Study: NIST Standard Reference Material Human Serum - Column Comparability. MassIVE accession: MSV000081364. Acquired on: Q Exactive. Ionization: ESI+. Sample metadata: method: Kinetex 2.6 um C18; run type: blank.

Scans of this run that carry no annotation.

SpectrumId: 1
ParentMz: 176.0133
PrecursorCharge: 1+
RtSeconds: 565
msms:
- [55.9348, 0.06]
- [88.9687, 0.06]
- [97.0077, 0.26]
- [106.9918, 0.25]
- [114.9717, 0.04]
- [125.0024, 1.00]
- [128.9507, 0.28]
- [135.9452, 0.13]
- [146.9610, 0.24]
- [151.9387, 0.03]
- [153.9559, 0.10]
- [158.0029, 0.14]
- [158.9609, 0.03]
- [176.0134, 0.07]

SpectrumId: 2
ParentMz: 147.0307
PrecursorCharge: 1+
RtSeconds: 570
msms:
- [64.9276, 0.06]
- [84.9596, 0.06]
- [88.9526, 0.14]
- [97.0077, 0.16]
- [122.0191, 0.16]
- [123.0228, 0.09]
- [123.9644, 0.44]
- [124.0149, 1.00]
- [142.0258, 0.15]
- [147.0306, 0.05]

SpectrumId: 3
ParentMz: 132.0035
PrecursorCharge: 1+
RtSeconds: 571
msms:
- [71.9296, 0.04]
- [72.9374, 0.41]
- [86.0965, 0.20]
- [90.9032, 0.03]
- [90.9477, 0.17]
- [97.0077, 0.16]
- [99.0032, 0.50]
- [107.9502, 0.04]
- [108.9583, 0.07]
- [113.9637, 0.23]
- [122.0192, 1.00]
- [125.9613, 0.07]

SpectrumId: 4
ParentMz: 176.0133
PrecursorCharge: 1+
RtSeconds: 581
msms:
- [55.9350, 0.14]
- [88.9685, 0.03]
- [97.0074, 0.24]
- [97.9942, 0.03]
- [106.9918, 0.35]
- [114.9714, 0.05]
- [125.0025, 1.00]
- [125.9610, 0.06]
- [128.9506, 0.35]
- [135.9457, 0.06]
- [146.9614, 0.25]
- [151.9380, 0.05]
- [153.9562, 0.06]
- [158.0030, 0.26]
- [166.0294, 0.05]
- [167.1654, 0.04]
- [176.0133, 0.14]

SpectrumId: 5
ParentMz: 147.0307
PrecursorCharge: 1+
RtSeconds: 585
msms:
- [64.9276, 0.12]
- [84.9598, 0.04]
- [88.9527, 0.16]
- [97.0076, 0.16]
- [105.9536, 0.09]
- [122.0191, 0.20]
- [123.0228, 0.10]
- [123.9643, 0.66]
- [124.0148, 1.00]
- [142.0253, 0.23]

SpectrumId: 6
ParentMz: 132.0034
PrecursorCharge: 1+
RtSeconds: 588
msms:
- [71.9295, 0.05]
- [72.0811, 0.04]
- [72.9374, 0.36]
- [86.0965, 0.27]
- [87.0040, 0.03]
- [88.0042, 0.06]
- [88.0231, 0.07]
- [89.0020, 0.04]
- [90.9033, 0.04]
- [90.9477, 0.20]
- [97.0077, 0.18]
- [99.0033, 0.43]
- [107.9503, 0.05]
- [108.9582, 0.05]
- [113.9637, 0.23]
- [122.0192, 1.00]
- [125.9609, 0.07]

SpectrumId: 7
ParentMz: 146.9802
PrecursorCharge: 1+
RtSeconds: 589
msms:
- [64.9276, 0.17]
- [84.9596, 0.05]
- [88.9526, 0.07]
- [97.0075, 0.09]
- [105.9538, 0.07]
- [122.0191, 0.11]
- [123.0226, 0.05]
- [123.9643, 1.00]
- [124.0149, 0.59]
- [142.0257, 0.11]

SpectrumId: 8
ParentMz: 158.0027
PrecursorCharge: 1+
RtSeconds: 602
msms:
- [55.9348, 0.17]
- [72.9373, 0.04]
- [78.9970, 0.08]
- [88.1120, 0.04]
- [88.9683, 0.03]
- [90.9476, 0.03]
- [97.0076, 0.46]
- [102.0913, 0.06]
- [106.9919, 0.38]
- [107.9503, 0.04]
- [111.9684, 0.05]
- [112.9666, 0.05]
- [115.9639, 0.05]
- [125.0024, 1.00]
- [125.9604, 0.06]
- [128.9507, 0.19]
- [133.9747, 0.03]
- [135.9453, 0.10]
- [146.9613, 0.16]
- [153.9556, 0.08]

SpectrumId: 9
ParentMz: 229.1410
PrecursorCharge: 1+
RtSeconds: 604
msms:
- [74.1093, 0.07]
- [91.0539, 0.15]
- [120.0799, 0.08]
- [229.1416, 1.00]

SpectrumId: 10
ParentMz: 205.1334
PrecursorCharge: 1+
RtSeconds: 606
msms:
- [69.9099, 0.03]
- [72.9373, 0.07]
- [90.9480, 0.04]
- [113.9637, 0.82]
- [116.0533, 0.03]
- [131.9742, 0.50]
- [154.9909, 0.12]
- [180.9937, 0.03]
- [205.1335, 1.00]

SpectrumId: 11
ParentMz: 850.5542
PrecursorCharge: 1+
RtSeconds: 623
msms:
- [51.0720, 0.06]
- [55.9102, 0.05]
- [71.0736, 0.07]
- [79.0373, 0.06]
- [86.0965, 0.80]
- [91.9279, 0.10]
- [146.9816, 1.00]
- [166.1508, 0.07]
- [170.0936, 0.07]
- [184.0733, 0.74]
- [406.2189, 0.07]
- [486.5853, 0.07]
- [528.9661, 0.08]
- [538.6287, 0.08]
- [547.2148, 0.07]
- [669.0870, 0.09]
- [688.8983, 0.07]

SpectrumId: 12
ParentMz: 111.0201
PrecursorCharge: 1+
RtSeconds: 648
msms:
- [87.0040, 0.13]
- [88.0042, 0.99]
- [89.0018, 0.10]
- [97.0094, 1.00]
- [98.0072, 0.16]
